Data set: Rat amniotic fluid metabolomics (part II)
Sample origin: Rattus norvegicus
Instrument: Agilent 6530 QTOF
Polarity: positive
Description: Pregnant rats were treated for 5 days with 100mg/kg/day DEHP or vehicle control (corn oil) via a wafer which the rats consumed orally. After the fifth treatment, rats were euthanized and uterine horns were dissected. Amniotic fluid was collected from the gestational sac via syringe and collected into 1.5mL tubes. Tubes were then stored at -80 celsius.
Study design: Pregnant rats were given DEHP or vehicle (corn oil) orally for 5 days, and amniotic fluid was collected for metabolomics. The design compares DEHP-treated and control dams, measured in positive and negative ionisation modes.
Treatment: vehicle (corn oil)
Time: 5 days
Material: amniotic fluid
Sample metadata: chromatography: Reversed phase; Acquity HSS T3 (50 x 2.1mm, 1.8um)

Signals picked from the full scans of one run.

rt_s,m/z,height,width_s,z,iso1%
1311,550.253,2.3e3,7,-,-
1311,319.224,8.8e3,12,-,-
1311,341.232,3.4e3,3,-,-
1311,581.361,3.0e3,3,1,33
1312,245.616,1.0e4,4,2,21
1312,474.260,3.9e3,4,1,37
1312,492.277,3.1e3,3,2,52
1312,399.270,2.4e3,8,-,-
1312,307.239,4.4e3,8,-,-
1312,295.223,4.4e3,4,-,-
1312,317.602,2.5e3,4,-,-
1312,255.231,2.3e3,5,-,-
1312,322.242,2.3e3,6,-,-
1313,539.296,4.6e3,4,-,-
1313,302.224,2.8e3,3,-,-
1313,303.230,2.1e3,22,-,-
1313,539.301,4.3e3,5,-,-
1313,392.313,3.6e3,6,-,-
1313,313.158,3.1e3,4,-,-
1313,351.249,2.4e3,10,-,-
1313,343.203,2.1e3,2,-,-
1314,431.316,5.8e3,3,1,39
1314,297.236,3.8e3,4,-,-
1314,497.344,2.8e3,5,-,-
1314,570.337,2.7e3,4,-,-
1314,592.322,2.7e3,3,-,-
1314,604.386,2.4e3,3,-,-
1314,276.625,7.1e3,8,2,37
1314,443.300,6.8e3,6,1,34
1314,515.284,5.5e3,4,-,-
1314,295.617,4.2e3,7,-,-
1314,268.142,2.6e3,9,-,-
1314,316.601,2.4e3,7,-,-
1314,570.246,2.1e3,3,-,-
1315,308.616,1.3e4,8,2,34
1315,268.637,6.1e3,7,-,-
1315,277.215,4.2e3,5,-,-
1315,275.127,2.6e3,3,-,-
1315,555.275,2.5e3,8,-,-
1315,533.285,2.4e3,5,-,-
1315,432.776,2.3e3,10,2,73
1315,553.314,4.5e3,8,-,-
1315,142.034,2.5e3,3,-,-
1316,526.307,9.6e3,3,2,56
1316,144.983,4.8e3,180,-,-
1316,140.962,4.5e3,7,-,-
1316,353.263,4.3e3,12,-,-
1316,185.110,3.1e3,17,-,-
1316,369.241,2.7e3,4,-,-
1317,487.323,9.5e3,5,1,29
1317,397.311,8.5e3,3,-,-
1317,321.624,7.4e3,3,2,29
1317,415.319,5.7e3,3,-,-
1317,287.634,4.8e3,4,-,-
1317,288.634,1.2e4,3,-,-
1317,539.311,1.0e4,3,2,57
1317,604.292,9.5e3,3,1,33
1317,600.278,6.2e3,3,1,41
1317,289.632,5.2e3,3,2,51
1317,281.645,3.2e3,3,-,-
1317,558.295,3.0e3,3,-,-
1317,287.135,2.4e3,4,-,-
1318,538.304,4.9e3,4,2,61
1318,380.526,3.9e3,3,-,-
1318,560.300,3.7e3,3,2,56
1318,619.269,2.6e3,5,-,-
1318,585.803,2.5e3,2,-,-
1318,559.302,2.4e3,5,2,43
1318,624.280,8.7e3,4,1,39
1318,388.527,5.9e3,3,3,74
1318,258.625,5.8e3,3,2,33
1318,240.101,4.2e3,6,-,-
1318,618.266,3.2e3,3,-,-
1318,561.297,2.9e3,3,-,-
1318,328.610,2.9e3,4,-,-
1318,394.333,2.8e3,5,-,-
1318,184.074,2.4e3,5,-,-
1319,478.293,1.1e4,3,1,28
1319,301.633,1.1e4,3,2,42
1319,333.623,1.0e4,4,2,38
1319,299.634,9.7e3,4,2,32
1319,634.310,8.3e3,4,1,39
1319,575.812,7.6e3,3,-,-
1319,572.295,7.5e3,4,2,51
1319,293.645,7.4e3,3,-,-
1319,582.295,6.9e3,3,-,-
1319,834.976,5.4e3,2,2,94
1319,547.342,4.5e3,4,-,-
1319,530.291,4.3e3,3,2,58
1319,299.136,3.9e3,4,-,-
1319,532.807,3.9e3,3,-,-
1319,597.807,3.7e3,3,-,-
1319,837.977,3.6e3,2,2,92
1319,302.628,3.3e3,3,-,-
1319,500.278,3.1e3,4,-,-
1319,320.624,2.9e3,4,2,45
1319,646.268,2.9e3,4,-,-
1319,648.271,2.7e3,3,-,-
1319,574.287,2.6e3,3,-,-
1319,342.610,2.4e3,3,-,-
1319,628.784,2.2e3,3,-,-
1319,343.193,6.9e3,3,1,26
1319,531.348,6.6e3,4,-,-
1319,652.286,3.1e3,3,1,45
1320,554.289,1.2e4,2,2,68
1320,363.310,1.1e4,5,1,24
1320,542.789,9.0e3,2,-,-
1320,447.265,5.6e3,5,1,34
1320,380.335,5.2e3,5,1,33
1320,454.330,2.3e3,4,-,-
1320,533.270,6.5e3,2,-,-
1320,201.133,6.1e3,5,2,30
1320,540.246,6.0e3,3,-,-
1320,195.123,5.3e3,5,-,-
1320,497.200,4.2e3,3,-,-
1320,521.764,2.4e3,2,-,-
1321,185.991,3.3e3,22,-,-
1321,331.230,3.0e3,2,-,-
1321,147.955,2.9e3,11,-,-
1321,508.335,2.5e3,4,-,-
1322,239.150,9.1e3,4,-,-
1322,537.326,2.4e3,6,-,-
1322,187.983,2.3e3,20,-,-
1322,369.246,2.2e3,12,-,-
1322,309.217,7.1e3,3,1,25
1322,142.990,6.0e3,11,-,-
1322,206.632,4.1e3,5,2,40
1322,144.977,3.6e3,6,-,-
1322,324.246,2.5e3,4,-,-
1322,432.322,2.3e3,3,-,-
1322,351.255,2.3e3,3,-,-
1322,481.266,2.2e3,5,-,-
1322,291.229,2.2e3,13,-,-
1323,281.247,1.3e4,3,1,19
1323,189.620,9.0e3,3,-,-
1323,169.106,5.7e3,3,2,25
1323,299.259,5.5e3,3,-,-
1323,335.254,5.0e3,5,-,-
1323,293.212,3.3e3,9,-,-
1323,98.963,3.3e3,40,-,-
1323,174.959,3.3e3,30,-,-
1323,295.221,3.1e3,5,-,-
1323,213.640,3.1e3,5,-,-
1323,186.119,2.3e3,5,-,-
1323,378.233,2.1e3,3,-,-
1323,579.342,1.3e4,3,-,-
1323,415.301,4.1e3,4,-,-
1323,489.319,3.4e3,5,-,-
1323,619.401,2.9e3,3,-,-
1324,459.330,4.7e3,6,1,28
1324,618.272,2.3e3,4,-,-
1324,495.389,1.3e4,4,1,32
1324,289.635,8.9e3,3,2,39
1324,287.634,8.3e3,3,2,22
1324,380.525,7.6e3,2,3,62
1324,388.527,6.1e3,3,3,61
1324,516.826,5.1e3,3,-,-
1324,558.295,5.1e3,3,2,84
1324,634.312,3.9e3,3,-,-
1324,594.276,3.6e3,4,-,-
1324,440.772,3.3e3,3,2,75
1324,271.656,3.1e3,3,-,-
1324,526.836,2.9e3,2,-,-
1324,581.794,2.3e3,5,-,-
1324,663.426,2.3e3,3,-,-
1324,615.267,2.1e3,3,-,-
1325,301.632,1.3e4,6,2,35
1325,574.300,1.2e4,4,2,55
1325,299.634,1.1e4,6,2,34
1325,559.299,9.5e3,3,2,47
1325,561.794,7.8e3,4,-,-
1325,582.295,7.4e3,7,-,-
1325,293.645,7.4e3,7,-,-
1325,798.981,6.6e3,2,2,81
1325,561.968,6.5e3,4,-,-
1325,556.441,6.2e3,6,1,40
1325,819.965,5.0e3,4,2,68
1325,283.657,4.6e3,3,-,-
1325,571.799,4.3e3,4,-,-
1325,548.806,3.9e3,4,-,-
1325,538.833,3.8e3,3,-,-
1325,533.342,3.8e3,4,-,-
1325,743.079,2.5e3,2,-,-
1325,818.960,2.3e3,3,2,66
1325,647.439,1.1e4,3,1,40
1325,831.964,7.8e3,3,2,93
1325,843.962,7.8e3,3,2,86
1325,838.480,6.7e3,3,1,32
1325,845.467,5.2e3,2,1,62
1325,842.959,4.6e3,3,2,77
1325,830.963,3.8e3,3,2,88
1325,855.965,3.4e3,3,2,94
1325,868.969,3.3e3,3,2,92
1325,582.795,2.5e3,3,-,-
1325,652.291,2.4e3,6,-,-
1325,553.807,2.2e3,3,-,-
1325,842.461,2.2e3,2,-,-
1326,584.298,6.9e3,4,2,62
1326,583.296,5.5e3,4,2,45
1326,587.309,3.7e3,6,2,63
